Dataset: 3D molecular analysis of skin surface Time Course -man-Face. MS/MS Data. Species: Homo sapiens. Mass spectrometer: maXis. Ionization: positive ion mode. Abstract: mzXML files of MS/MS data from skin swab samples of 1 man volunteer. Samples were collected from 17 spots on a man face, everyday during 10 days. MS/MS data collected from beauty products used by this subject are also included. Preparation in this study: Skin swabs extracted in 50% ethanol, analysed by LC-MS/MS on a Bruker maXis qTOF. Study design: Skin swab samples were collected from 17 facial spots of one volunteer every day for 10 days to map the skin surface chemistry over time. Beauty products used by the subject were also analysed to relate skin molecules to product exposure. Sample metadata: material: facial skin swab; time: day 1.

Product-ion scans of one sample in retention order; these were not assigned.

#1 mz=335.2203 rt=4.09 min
{"ms2": [[134.9623,100],[137.0746,88],[156.1109,82],[162.0930,70],[226.0841,79],[229.1558,60],[237.9272,65],[251.1785,82],[268.9441,70],[273.8853,84],[275.1747,84],[297.1729,61],[302.1513,74],[315.1579,75],[317.9376,77],[324.2034,70],[333.1682,63],[335.2221,72]]}

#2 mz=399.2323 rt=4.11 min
{"ms2": [[107.0449,20],[108.0832,19],[201.1595,19],[205.9555,23],[211.1317,16],[213.8705,18],[237.1512,20],[239.1199,17],[283.2258,16],[313.1473,17],[329.9590,17],[340.1116,17],[365.2394,17],[379.2978,19],[396.2297,19],[397.1822,20],[397.2106,22],[399.2328,100]]}

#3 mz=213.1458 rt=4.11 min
{"ms2": [[135.1116,41],[155.1080,25],[157.0349,37],[179.1417,24],[184.0875,31],[187.0045,26],[195.1307,7],[196.1245,33],[211.1057,20],[213.1429,100]]}

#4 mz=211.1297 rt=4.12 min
{"ms2": [[77.0326,42],[97.0613,49],[106.0301,37],[106.9811,29],[119.9526,47],[123.0700,43],[125.9906,46],[130.9692,42],[133.1030,48],[135.1174,55],[144.1041,55],[149.0557,30],[153.0944,40],[153.1240,38],[155.0931,49],[175.1551,48],[209.1174,34],[211.1317,100]]}

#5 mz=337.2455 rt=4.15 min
{"ms2": [[126.0464,30],[126.0621,20],[220.1061,33],[220.2124,9],[234.1845,45],[234.9191,27],[237.1113,28],[245.1496,31],[252.1669,19],[253.9843,30],[266.0374,30],[279.2307,23],[295.0702,24],[295.1249,22],[335.1745,20],[335.2146,18],[337.2458,100]]}

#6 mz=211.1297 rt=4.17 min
{"ms2": [[84.9269,13],[104.9753,13],[110.0724,18],[111.1190,16],[133.1041,20],[135.1174,19],[152.9517,17],[153.0526,15],[153.0969,13],[173.0202,15],[181.0836,15],[185.1097,12],[195.1403,17],[197.0986,14],[208.0545,13],[209.0835,11],[209.1166,14],[211.1299,100]]}

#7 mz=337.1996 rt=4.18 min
{"ms2": [[111.0707,28],[123.1098,39],[140.0453,34],[191.0681,23],[224.7605,40],[239.0677,21],[252.2049,23],[275.2244,17],[277.1428,28],[280.2327,22],[283.1623,28],[295.1729,34],[320.1383,26],[326.1812,40],[335.1675,30],[335.2293,29],[335.2730,29],[337.2028,100]]}

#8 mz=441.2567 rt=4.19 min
{"ms2": [[208.1004,78],[261.1068,63],[272.1032,47],[273.0068,48],[273.1745,42],[300.1070,41],[311.1853,44],[313.2108,51],[333.2213,44],[343.1355,60],[380.1815,40],[382.8366,65],[422.3063,33],[434.2796,74],[438.2162,35],[438.2662,100],[438.2995,36],[439.2357,46]]}

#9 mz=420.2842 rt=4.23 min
{"ms2": [[87.0251,21],[120.0768,22],[129.0878,20],[149.0216,18],[171.0945,18],[213.1112,17],[213.1634,18],[227.1297,41],[228.1176,18],[231.1261,30],[233.1713,18],[245.1367,48],[246.1320,29],[275.1581,17],[286.1294,20],[401.2227,100],[402.2183,21],[403.2219,22]]}

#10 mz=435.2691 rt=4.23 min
{"ms2": [[140.8329,34],[151.0890,40],[193.0870,69],[199.0142,34],[227.1357,47],[237.0714,34],[319.1880,38],[321.6783,38],[327.1629,42],[351.2007,35],[369.2363,48],[395.6682,42],[401.2140,50],[417.2450,39],[432.2315,64],[433.1518,47],[433.2562,45],[435.2645,100]]}

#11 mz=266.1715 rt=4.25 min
{"ms2": [[82.9521,28],[113.9628,29],[115.0575,35],[124.0855,28],[138.9920,24],[147.1229,32],[185.0960,19],[199.0592,30],[207.1024,34],[209.1841,29],[231.1426,26],[244.9439,9],[245.0498,29],[246.1508,25],[248.1627,18],[266.1694,100]]}

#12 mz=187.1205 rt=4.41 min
{"ms2": [[107.0881,34],[125.9838,30],[127.0988,42],[127.1145,47],[134.9438,33],[143.1056,34],[143.9894,24],[145.9279,30],[147.9836,41],[148.9734,30],[156.9476,43],[160.0772,41],[161.9131,34],[163.1081,31],[167.1413,34],[174.0714,14],[184.9691,30],[187.1180,100]]}

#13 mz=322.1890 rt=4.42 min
{"ms2": [[175.0628,91],[183.1004,77],[193.9426,38],[201.0804,51],[211.1374,75],[224.0775,72],[226.9707,100],[236.0276,72],[265.2588,66],[266.2094,23],[284.2951,30],[285.1717,60],[286.1606,47],[293.1655,70],[304.1924,66],[306.1539,51]]}

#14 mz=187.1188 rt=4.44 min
{"ms2": [[125.9839,30],[129.0878,23],[141.0858,28],[145.1021,27],[155.0584,27],[165.9649,27],[166.1239,46],[171.0830,21],[185.1258,30],[185.2125,27],[187.1223,100]]}

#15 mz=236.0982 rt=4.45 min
{"ms2": [[109.1035,84],[136.0768,51],[153.0870,77],[171.1377,63],[173.1431,77],[188.0183,89],[188.9309,42],[199.1300,68],[209.0373,54],[210.0486,40],[210.8657,72],[210.9350,89],[218.0940,70],[218.1763,74],[221.1556,100],[227.0592,67],[234.1631,53],[236.1010,67]]}

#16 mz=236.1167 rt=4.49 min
{"ms2": [[92.9046,72],[105.0710,58],[124.9583,94],[130.8735,100],[130.9281,23],[139.0975,58],[153.0869,100],[179.0989,79],[180.0270,28],[190.1145,92],[193.1202,60],[194.9610,49],[206.9104,64],[217.1279,79],[217.1514,62],[224.9990,58],[227.0486,70],[234.1539,60]]}

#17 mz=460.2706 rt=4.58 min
{"ms2": [[92.0568,44],[95.0832,32],[122.0675,31],[203.2397,35],[219.9763,28],[224.1462,32],[226.9559,29],[249.1012,39],[307.9112,29],[319.2162,31],[322.2469,73],[325.1431,41],[336.1117,35],[339.2496,31],[340.2511,39],[390.2241,48],[458.6557,45],[460.2706,100]]}

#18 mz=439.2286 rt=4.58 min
{"ms2": [[130.0529,41],[134.0484,34],[221.1114,28],[276.2059,43],[294.0831,50],[321.2325,33],[355.1762,23],[374.1903,22],[380.0030,24],[387.1478,28],[396.8769,26],[397.1703,18],[403.2333,23],[405.4392,34],[423.2884,18],[425.2726,37],[437.0961,52],[437.2169,100]]}

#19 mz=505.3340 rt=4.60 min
{"ms2": [[189.9610,18],[228.1297,14],[273.0692,14],[277.1792,15],[282.1550,23],[304.1960,22],[309.1662,12],[315.2146,17],[411.3394,15],[417.7216,16],[444.2403,16],[456.1953,14],[467.0995,15],[473.2968,14],[500.5672,14],[502.2384,13],[503.2850,19],[505.3359,100]]}

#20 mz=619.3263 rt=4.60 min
{"ms2": [[128.0475,12],[151.0671,14],[203.0506,20],[209.9448,11],[221.1365,12],[232.1362,13],[234.0871,13],[237.7462,13],[338.2349,13],[377.7251,11],[389.2013,13],[457.2691,12],[458.2788,27],[516.1333,11],[569.8828,12],[602.8929,15],[617.2025,11],[619.3274,100]]}

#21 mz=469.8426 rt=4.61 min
{"ms2": [[144.1113,54],[146.9999,78],[162.0753,51],[227.1328,69],[263.1561,63],[269.0519,63],[281.1696,62],[286.0766,60],[322.1498,57],[387.2888,53],[387.4023,100],[388.2058,53],[416.8602,51],[467.1727,56],[467.2450,66],[467.2931,59],[468.2435,85],[468.3011,54]]}

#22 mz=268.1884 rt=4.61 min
{"ms2": [[128.0587,21],[135.1102,36],[138.9782,46],[161.0963,31],[208.0889,37],[209.1007,49],[217.1956,19],[221.1764,46],[246.9697,6],[249.1828,36],[250.1892,30],[266.1478,41],[266.2452,38],[268.1858,100]]}

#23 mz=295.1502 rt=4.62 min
{"ms2": [[108.0873,32],[117.0688,20],[161.0937,14],[177.1600,26],[203.0552,18],[219.2153,22],[251.0745,18],[253.9113,27],[257.2617,27],[259.1807,12],[260.9202,15],[267.1292,22],[271.0830,20],[278.1807,19],[280.2059,22],[293.1720,20],[293.2124,51],[295.1495,100]]}

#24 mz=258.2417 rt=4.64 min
{"ms2": [[109.0682,16],[122.9420,8],[127.0405,25],[157.8790,18],[158.9687,18],[172.9337,15],[182.1214,21],[187.1678,27],[218.9060,14],[237.0285,24],[238.1821,19],[258.2431,100]]}

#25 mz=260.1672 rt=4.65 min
{"ms2": [[104.0697,16],[147.0722,18],[154.0958,21],[234.0504,18],[243.1406,13],[248.1627,24],[257.7375,16],[258.0508,17],[258.2399,100]]}

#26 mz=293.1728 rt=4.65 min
{"ms2": [[112.0861,48],[121.1084,66],[123.0413,60],[131.0011,58],[137.9451,57],[145.0997,61],[160.1377,43],[173.8483,64],[206.2554,38],[218.1587,48],[235.1249,40],[237.2216,45],[254.9303,45],[258.9660,42],[273.2398,61],[277.1824,52],[291.1584,48],[293.1765,100]]}

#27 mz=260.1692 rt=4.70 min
{"ms2": [[142.0046,91],[153.1068,76],[185.1124,98],[194.1451,93],[223.1996,100],[258.2383,96]]}

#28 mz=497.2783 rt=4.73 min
{"ms2": [[164.9178,39],[165.9982,36],[193.1202,38],[223.0924,56],[238.2035,41],[286.1740,54],[294.1954,37],[295.2068,49],[324.2319,34],[335.1998,37],[353.6778,49],[411.9973,56],[436.7047,57],[443.1877,39],[461.2505,43],[465.2128,56],[495.2556,53],[495.2920,100]]}

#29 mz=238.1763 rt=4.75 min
{"ms2": [[161.1289,100],[201.1311,67],[206.1896,57],[221.1495,75],[223.1578,57],[236.1223,94],[236.2416,82],[238.1727,98]]}

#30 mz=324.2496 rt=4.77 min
{"ms2": [[260.9908,33],[267.1510,41],[267.2690,22],[267.7247,17],[277.0166,25],[279.1906,33],[285.2725,25],[286.2852,47],[305.1859,36],[305.2103,39],[322.2068,35],[324.2507,100]]}

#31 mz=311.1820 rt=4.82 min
{"ms2": [[107.0655,7],[121.0362,5],[125.9639,7],[127.0383,6],[134.9162,8],[136.8674,5],[191.1782,5],[202.7917,9],[211.1661,6],[248.2225,5],[275.2011,8],[275.2443,6],[278.2515,6],[283.0887,6],[293.2125,6],[295.2271,10],[309.2077,8],[311.1833,100]]}

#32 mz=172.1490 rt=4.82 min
{"ms2": [[120.0486,88],[128.1028,100],[151.9785,78]]}

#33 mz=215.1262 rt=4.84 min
{"ms2": [[105.0528,98],[131.9597,82],[159.1194,100],[179.1524,73],[181.1667,84],[184.8011,71],[185.1503,69],[189.7718,47],[197.0175,51]]}

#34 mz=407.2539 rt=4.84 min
{"ms2": [[105.0568,90],[115.0384,64],[120.0573,98],[123.0789,65],[139.0461,69],[152.9246,74],[161.9867,97],[197.0231,60],[215.1227,81],[241.1216,62],[245.2432,76],[247.0543,100],[342.2218,74],[343.1613,81],[374.1788,72],[404.2300,64],[405.2683,55],[405.3392,74]]}

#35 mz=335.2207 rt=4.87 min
{"ms2": [[199.0621,27],[238.9784,30],[275.1418,40],[295.1353,31],[299.2732,31],[315.2005,36],[315.2924,8],[333.1627,41],[333.2135,42],[333.2869,33],[335.2194,100]]}

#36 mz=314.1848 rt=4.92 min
{"ms2": [[102.0935,41],[127.1460,46],[149.0581,39],[171.1039,49],[193.1591,42],[206.9507,37],[247.1543,37],[251.1944,49],[253.1951,41],[257.0990,38],[282.7069,53],[295.2002,60],[295.8160,39],[296.2269,37],[298.1483,38],[304.9706,46],[312.2519,100],[314.1872,87]]}

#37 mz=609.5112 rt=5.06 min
{"ms2": [[84.0944,8],[193.1175,9],[210.1236,12],[218.9237,6],[225.1215,8],[237.0653,8],[279.8063,8],[293.1315,6],[294.1375,7],[294.2399,100],[295.2437,31],[316.2825,9],[323.2581,7],[498.1565,7],[543.3221,7],[577.2611,7],[604.3450,8],[607.1420,7]]}

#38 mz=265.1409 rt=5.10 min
{"ms2": [[111.0497,33],[128.9545,24],[135.1174,24],[199.9533,19],[205.1509,10],[229.1711,23],[246.1135,22],[263.0802,19],[263.1267,48],[263.1627,34],[265.1441,100]]}

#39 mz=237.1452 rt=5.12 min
{"ms2": [[109.1015,24],[132.9033,21],[136.0630,12],[144.8314,13],[161.2050,16],[163.0804,17],[194.1008,11],[205.0768,6],[205.7900,3],[221.0877,17],[235.1298,16],[237.1450,100]]}

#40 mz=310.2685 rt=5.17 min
{"ms2": [[111.0330,2],[132.9883,9],[147.0797,7],[182.9553,8],[207.0368,10],[250.9046,10],[251.1978,6],[267.1458,4],[290.1477,8],[290.8872,5],[290.9144,8],[293.2034,6],[307.3355,11],[307.9569,5],[308.1192,14],[308.2783,9],[310.2714,100]]}

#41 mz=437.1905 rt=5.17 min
{"ms2": [[119.0824,41],[182.9122,34],[195.1198,30],[233.0227,45],[300.2589,29],[313.0244,31],[320.1599,31],[326.2497,34],[367.3004,35],[368.9615,24],[380.7059,23],[392.3109,19],[418.2998,23],[429.9111,22],[435.2086,43],[435.2683,27],[435.3382,33],[437.1935,100]]}

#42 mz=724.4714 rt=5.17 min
{"ms2": [[128.0746,21],[162.0755,16],[171.0390,16],[177.0172,17],[286.1443,17],[295.7513,21],[314.1381,20],[335.2478,18],[339.7487,21],[437.1927,100],[438.2013,27],[454.2552,17],[476.8327,18],[485.2180,19],[503.1894,21],[534.3142,20],[553.7408,17],[707.3202,18]]}

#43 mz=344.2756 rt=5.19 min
{"ms2": [[103.0388,7],[129.0810,5],[183.1759,8],[230.2901,7],[233.0923,6],[233.1865,7],[240.2284,10],[241.2296,10],[268.1125,6],[285.2081,17],[291.1924,5],[294.0181,6],[295.6893,10],[297.1147,5],[310.1502,4],[328.3196,5],[340.3942,4],[344.2789,100]]}

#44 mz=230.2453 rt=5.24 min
{"ms2": [[117.9383,11],[127.9282,17],[157.1173,6],[157.9691,18],[164.1138,15],[174.0558,12],[186.9828,14],[187.9502,15],[199.0874,13],[206.9393,11],[208.1033,20],[208.9368,11],[213.0825,14],[218.9032,13],[228.2695,100],[230.2482,97]]}

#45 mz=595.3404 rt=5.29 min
{"ms2": [[101.0966,26],[126.0599,38],[171.0988,30],[211.0682,32],[211.1000,31],[224.1284,31],[237.2126,38],[263.1207,30],[288.9047,27],[309.7300,28],[527.0698,30],[562.3395,28],[571.7137,30],[579.3914,30],[593.1882,29],[593.2523,26],[593.3242,59],[595.3420,100]]}

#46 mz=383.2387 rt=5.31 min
{"ms2": [[125.0965,7],[246.7886,6],[262.2242,10],[307.1053,5],[309.2225,9],[316.8035,6],[331.1245,8],[331.2295,5],[333.8281,7],[340.8906,7],[347.9601,8],[348.7588,6],[364.8786,8],[377.3350,6],[381.1777,7],[381.2569,25],[381.3314,7],[383.2401,100]]}

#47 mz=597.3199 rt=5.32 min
{"ms2": [[146.1013,53],[175.1368,60],[201.1711,50],[226.9501,63],[267.1426,56],[272.1034,61],[291.1928,71],[518.0483,50],[522.3789,60],[559.5400,61],[577.2046,53],[577.3385,56],[578.3192,50],[581.4584,60],[592.6265,50],[594.3975,50],[595.2943,67],[595.3461,100]]}

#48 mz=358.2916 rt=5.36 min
{"ms2": [[88.9593,15],[135.0510,11],[177.0541,11],[185.1476,13],[203.1092,11],[241.1215,11],[249.1380,28],[249.1587,12],[250.1388,14],[268.2592,14],[298.2033,14],[299.2208,38],[315.1227,14],[317.1611,11],[321.1540,10],[338.2752,13],[343.2092,14],[358.2953,100]]}

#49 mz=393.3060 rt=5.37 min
{"ms2": [[136.9224,5],[167.0385,4],[201.9707,5],[269.2609,4],[290.1474,4],[290.2458,7],[297.1457,4],[313.2190,7],[324.1606,4],[328.1106,5],[333.1310,6],[333.2062,4],[335.3017,7],[353.3413,5],[355.1356,4],[374.2249,4],[390.2319,5],[393.3079,100]]}

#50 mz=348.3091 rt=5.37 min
{"ms2": [[95.0813,29],[137.1306,23],[156.9626,28],[198.2542,24],[239.1753,22],[265.2557,21],[286.1810,19],[309.7439,20],[311.1231,28],[311.1641,22],[312.2740,20],[323.1329,23],[329.1822,23],[330.1507,30],[330.3026,20],[346.1911,22],[346.2985,20],[348.3092,100]]}

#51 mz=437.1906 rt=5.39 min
{"ms2": [[131.9505,5],[155.0238,4],[174.9364,6],[244.9690,3],[253.1478,6],[290.1340,6],[339.2608,5],[343.1319,4],[357.2542,7],[412.1393,4],[417.2521,5],[426.2296,5],[429.7871,4],[432.4567,4],[433.3843,5],[434.7942,5],[435.2703,5],[437.1945,100]]}

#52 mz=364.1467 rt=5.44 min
{"ms2": [[97.9876,45],[136.9218,37],[138.9193,31],[154.9345,86],[253.1318,33],[299.1732,48],[305.1062,34],[306.1117,37],[323.1169,100],[324.1233,43],[336.2029,43],[341.1375,38],[342.1252,35],[343.1354,47],[346.1281,38],[346.2762,35],[359.1299,43],[359.1601,34]]}

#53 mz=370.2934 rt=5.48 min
{"ms2": [[122.0125,15],[143.1048,13],[160.1982,11],[182.9389,11],[197.8369,11],[214.1850,11],[252.2396,11],[268.2621,100],[269.2704,19],[297.8769,13],[303.1868,14],[311.1293,25],[312.1262,12],[313.1284,12],[335.2511,12],[368.1894,14],[368.3145,12],[370.2923,84]]}

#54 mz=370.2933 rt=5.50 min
{"ms2": [[89.1208,19],[95.0871,19],[127.1079,21],[142.0710,25],[191.0681,22],[194.9307,21],[211.2070,27],[251.1945,14],[259.1135,18],[268.2625,100],[269.2650,19],[273.9448,12],[311.1243,53],[311.2133,21],[313.1210,19],[328.1720,16],[355.2445,18],[370.2947,50]]}

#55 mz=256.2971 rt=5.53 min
{"ms2": [[93.0756,100],[107.0800,63],[141.0978,94],[159.1120,54],[175.1473,90],[219.2126,75],[254.0987,58]]}

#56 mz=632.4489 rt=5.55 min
{"ms2": [[127.0719,8],[311.1290,17],[362.1990,15],[366.1985,10],[366.2974,100],[367.3007,37],[368.2987,13],[395.2370,11],[419.2361,9],[536.2982,12],[590.3010,9],[593.2513,21],[594.2662,11],[595.2547,8],[611.2193,9],[611.2761,9],[613.1644,8],[619.1471,8]]}

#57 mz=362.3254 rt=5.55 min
{"ms2": [[114.0649,31],[201.1539,31],[233.1744,25],[251.1597,27],[282.0380,29],[308.3024,27],[316.1623,34],[319.0957,28],[323.1240,68],[324.2573,29],[325.1180,32],[341.1322,44],[342.1306,69],[343.1169,28],[344.3083,100],[345.3174,29],[360.3503,27],[362.3285,89]]}

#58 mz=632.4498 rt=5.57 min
{"ms2": [[138.9122,23],[199.1154,18],[217.0782,22],[322.1319,21],[335.1745,18],[343.1353,20],[366.2988,100],[367.3009,18],[375.2226,20],[400.2421,20],[422.0852,20],[491.2774,21],[593.2408,26],[595.2321,19],[611.2662,33],[611.3225,21],[612.2689,29],[616.7475,22]]}

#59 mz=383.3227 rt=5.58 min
{"ms2": [[128.0655,58],[136.9162,68],[137.0956,58],[198.1925,79],[205.0852,68],[243.1654,65],[264.0900,88],[281.9243,86],[305.1144,84],[313.1212,77],[341.1106,77],[343.1292,100],[359.1487,58],[364.1541,89],[381.1919,100],[381.2209,68],[381.2335,74],[381.2454,75]]}

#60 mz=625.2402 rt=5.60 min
{"ms2": [[142.9382,18],[293.1657,9],[309.2048,10],[312.1278,24],[313.1298,10],[322.2707,8],[336.7323,8],[337.1032,100],[338.1105,29],[339.1110,9],[449.2042,10],[529.9752,11],[534.2495,12],[622.3304,8],[622.5355,13],[622.9318,14],[623.3164,15],[623.3782,10]]}
